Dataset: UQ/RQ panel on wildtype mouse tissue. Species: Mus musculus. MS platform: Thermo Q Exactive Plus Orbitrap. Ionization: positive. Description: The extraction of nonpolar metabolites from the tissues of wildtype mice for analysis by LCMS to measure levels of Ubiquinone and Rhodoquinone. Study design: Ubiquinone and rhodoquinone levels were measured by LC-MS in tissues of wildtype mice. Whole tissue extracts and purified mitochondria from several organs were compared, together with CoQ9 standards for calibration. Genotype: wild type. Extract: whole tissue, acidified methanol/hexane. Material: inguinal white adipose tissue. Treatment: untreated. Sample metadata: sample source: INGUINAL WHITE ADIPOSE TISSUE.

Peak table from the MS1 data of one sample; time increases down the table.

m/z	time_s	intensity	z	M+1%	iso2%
601.5	569	2.1e4	1	38	-
904.8	569	1.7e4	-	-	-
849.6	569	1.3e4	-	-	-
703.5	569	1.2e4	-	-	-
857.7	569	3.7e4	-	-	-
741.5	569	1.3e4	-	-	-
661.5	570	1.2e4	-	-	-
697.6	570	1.1e4	-	-	-
975.7	570	9.1e3	-	-	-
611.6	570	1.0e4	-	-	-
943.7	570	2.6e4	-	-	-
672.5	570	1.6e4	-	-	-
699.5	570	1.0e4	-	-	-
700.5	570	9.4e3	-	-	-
695.5	570	9.2e3	-	-	-
857.7	570	3.3e4	-	-	-
613.6	570	2.7e4	-	-	-
771.6	570	1.6e4	-	-	-
878.7	570	1.9e4	-	-	-
641.4	570	1.9e4	-	-	-
668.6	571	2.6e4	-	-	-
610.6	571	2.1e4	-	-	-
843.7	571	1.6e4	-	-	-
638.6	571	1.6e4	-	-	-
682.5	571	9.5e3	-	-	-
850.7	571	8.7e3	-	-	-
829.6	571	1.7e4	-	-	-
817.6	571	1.5e4	-	-	-
771.6	571	1.3e4	-	-	-
668.6	571	2.4e4	-	-	-
877.7	571	2.3e4	-	-	-
843.7	571	1.9e4	-	-	-
610.6	571	2.4e4	-	-	-
757.6	571	2.3e4	-	-	-
694.5	571	9.2e3	-	-	-
604.6	572	1.6e4	-	-	-
668.6	572	2.7e4	-	-	-
943.7	572	2.4e4	-	-	-
696.6	572	1.7e4	-	-	-
601.5	572	1.6e4	1	42	-
